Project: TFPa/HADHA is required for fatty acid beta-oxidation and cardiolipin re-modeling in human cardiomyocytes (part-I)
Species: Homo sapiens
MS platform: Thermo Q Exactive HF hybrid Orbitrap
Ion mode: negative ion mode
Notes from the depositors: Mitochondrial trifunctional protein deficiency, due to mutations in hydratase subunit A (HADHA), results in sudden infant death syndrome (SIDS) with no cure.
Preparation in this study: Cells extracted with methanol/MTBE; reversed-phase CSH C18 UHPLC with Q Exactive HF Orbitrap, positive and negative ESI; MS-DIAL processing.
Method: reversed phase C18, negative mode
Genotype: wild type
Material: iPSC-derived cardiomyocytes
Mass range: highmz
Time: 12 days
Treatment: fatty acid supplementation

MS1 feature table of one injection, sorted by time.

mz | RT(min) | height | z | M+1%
1436.0597 | 4.74 | 7.1e4 | 1 | 76
1474.1026 | 4.74 | 6.9e4 | 2 | 133
1527.1139 | 4.74 | 6.7e4 | - | -
1588.1202 | 4.74 | 6.3e4 | 1 | 74
1454.0946 | 4.74 | 5.2e4 | - | -
1374.9157 | 4.74 | 5.2e4 | 1 | 27
1504.0837 | 4.74 | 4.7e4 | 1 | 108
1428.0483 | 4.74 | 4.1e4 | 1 | 95
1612.1076 | 4.74 | 4.1e4 | 1 | 46
1917.3582 | 4.74 | 3.9e4 | 1 | 64
1550.0851 | 4.74 | 3.9e4 | 1 | 108
1482.1025 | 4.74 | 3.8e4 | - | -
1826.8755 | 4.74 | 3.1e4 | 2 | 147
1461.6030 | 4.74 | 3.0e4 | - | -
1527.6217 | 4.74 | 2.8e4 | - | -
1271.3778 | 4.74 | 2.8e4 | 2 | 142
1738.7036 | 4.74 | 2.7e4 | 2 | 111
1538.5628 | 4.74 | 2.7e4 | 1 | 128
1859.8538 | 4.74 | 2.4e4 | - | -
1870.8698 | 4.74 | 2.3e4 | 1 | 78
1882.3722 | 4.74 | 2.3e4 | 1 | 71
1915.8691 | 4.74 | 2.2e4 | 1 | 151
1498.6109 | 4.74 | 2.2e4 | 2 | 178
1525.6162 | 4.74 | 2.2e4 | 2 | 284
1890.3477 | 4.74 | 2.0e4 | 1 | 128
1931.3537 | 4.74 | 1.9e4 | 1 | 79
1838.8878 | 4.74 | 1.9e4 | - | -
1814.8628 | 4.74 | 1.9e4 | 2 | 183
1850.8674 | 4.74 | 1.9e4 | 2 | 144
1705.2074 | 4.74 | 1.8e4 | - | -
1938.3566 | 4.74 | 1.7e4 | - | -
1418.0228 | 4.74 | 1.7e4 | 1 | 71
1927.8421 | 4.74 | 1.7e4 | 2 | 128
1534.1094 | 4.74 | 1.7e4 | - | -
1575.5810 | 4.74 | 1.7e4 | 2 | 139
1909.3546 | 4.74 | 1.7e4 | - | -
1692.0353 | 4.74 | 4.9e4 | 1 | 88
1587.1149 | 4.74 | 4.0e4 | - | -
1510.6155 | 4.74 | 3.1e4 | 2 | 163
1556.1368 | 4.74 | 3.0e4 | - | -
1563.5961 | 4.74 | 2.7e4 | 1 | 101
1933.8498 | 4.74 | 1.8e4 | - | -
1877.8828 | 4.74 | 1.7e4 | - | -
1353.0032 | 4.74 | 1.7e4 | 1 | 98
1615.0669 | 4.74 | 1.7e4 | - | -
1872.3683 | 4.74 | 1.7e4 | 1 | 76
1562.1093 | 4.74 | 3.5e4 | - | -
1550.5889 | 4.74 | 1.9e4 | 2 | 224
1451.3369 | 4.75 | 2.5e4 | 1 | 82
1646.1247 | 4.75 | 2.1e4 | - | -
1586.0895 | 4.75 | 2.1e4 | - | -
1597.1413 | 4.75 | 1.8e4 | - | -
1639.1031 | 4.75 | 1.7e4 | - | -
1610.0994 | 4.75 | 6.4e4 | 1 | 110
1536.0947 | 4.75 | 1.7e4 | - | -
1576.1104 | 4.76 | 1.8e4 | - | -
1451.8399 | 4.76 | 3.0e4 | - | -
1331.7681 | 4.76 | 1.7e4 | - | -
1330.2668 | 4.76 | 2.1e4 | - | -
1496.0903 | 4.76 | 8.8e4 | 1 | 89
1965.3304 | 4.76 | 2.1e4 | 1 | 120
1482.0757 | 4.76 | 4.2e4 | 1 | 83
1473.0532 | 4.76 | 2.8e4 | 1 | 59
1649.0685 | 4.77 | 4.3e4 | - | -
1330.7667 | 4.77 | 2.5e4 | 2 | 91
1379.0128 | 4.77 | 2.6e4 | - | -
1520.1594 | 4.77 | 1.9e4 | - | -
1543.0725 | 4.78 | 4.9e4 | - | -
1568.0808 | 4.78 | 1.3e5 | - | -
1498.0644 | 4.78 | 8.4e4 | 1 | 98
1593.0907 | 4.78 | 7.5e4 | - | -
1341.8036 | 4.78 | 6.9e4 | - | -
1564.0526 | 4.78 | 3.6e4 | - | -
1380.0025 | 4.78 | 3.3e4 | 1 | 34
1674.0866 | 4.78 | 2.9e4 | - | -
1263.8127 | 4.78 | 2.9e4 | - | -
1664.1521 | 4.78 | 1.7e4 | 1 | 36
1582.0316 | 4.78 | 1.7e4 | - | -
1580.0754 | 4.78 | 1.7e4 | 1 | 104
1723.0953 | 4.79 | 4.0e4 | 1 | 98
1994.3543 | 4.79 | 2.3e4 | 1 | 44
1673.0764 | 4.79 | 2.1e4 | - | -
1699.0777 | 4.79 | 2.0e4 | 1 | 96
1747.0730 | 4.79 | 1.9e4 | - | -
1607.0925 | 4.79 | 2.4e4 | - | -
1583.0359 | 4.79 | 2.2e4 | - | -
1525.0998 | 4.79 | 8.2e4 | - | -
1342.8067 | 4.79 | 5.0e4 | 1 | 42
1616.1442 | 4.79 | 2.2e4 | 1 | 88
1769.0977 | 4.79 | 1.8e4 | 1 | 90
1991.3435 | 4.79 | 6.5e4 | 1 | 120
1675.0943 | 4.79 | 3.7e4 | 1 | 104
1798.1191 | 4.79 | 3.7e4 | 1 | 97
1678.0811 | 4.79 | 3.2e4 | - | -
1611.0719 | 4.79 | 2.0e4 | - | -
1327.7854 | 4.79 | 1.8e4 | 1 | 85
1713.1209 | 4.79 | 1.7e4 | 1 | 105
1727.1307 | 4.80 | 1.1e5 | 1 | 90
1802.1533 | 4.80 | 9.0e4 | 1 | 116
1776.1372 | 4.80 | 8.5e4 | 1 | 129
